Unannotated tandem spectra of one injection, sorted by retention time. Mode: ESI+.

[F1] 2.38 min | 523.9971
184.074:100 258.122:4 341.301:11 506.360:84 507.360:8

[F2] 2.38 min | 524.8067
86.098:5 104.108:24 125.001:8 166.062:2 184.074:100 258.110:3 341.304:6 447.287:2 506.362:37 522.714:5

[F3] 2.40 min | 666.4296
104.111:12 184.074:45 487.284:4 546.367:31 666.437:100

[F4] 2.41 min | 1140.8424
487.273:5 546.356:100 548.357:3 562.324:3 1140.841:75

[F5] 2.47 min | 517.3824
116.968:9 195.036:44 232.981:6 234.983:6 235.078:46 237.146:14 239.161:9 457.150:5 459.281:27 517.385:100

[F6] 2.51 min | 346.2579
196.041:4 302.031:50 305.235:100 323.248:9

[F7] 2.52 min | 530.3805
104.109:13 146.871:19 275.973:6 279.962:29 321.219:10 471.304:63 471.326:13 489.183:43 489.338:26 530.378:100

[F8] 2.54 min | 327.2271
98.985:1 152.066:3 309.210:15 327.227:100

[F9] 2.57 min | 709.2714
232.984:6 324.909:11 425.675:2 427.011:100 445.018:10 445.043:6 709.268:95

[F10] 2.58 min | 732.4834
96.045:3 184.074:6 448.997:3 489.354:20 549.415:13 672.450:13 673.399:26 673.455:3 715.482:5 732.477:100

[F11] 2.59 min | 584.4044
163.116:2 203.145:3 219.174:100 220.178:68 455.228:2 511.300:5 528.187:2

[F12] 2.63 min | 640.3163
338.027:3 395.097:6 396.113:2 471.125:3 527.190:5 528.188:11 582.246:4 583.248:16 584.252:56 640.315:100

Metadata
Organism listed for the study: Homo sapiens/Rattus norvegicus
This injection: method: QTOF positive mode
Dataset: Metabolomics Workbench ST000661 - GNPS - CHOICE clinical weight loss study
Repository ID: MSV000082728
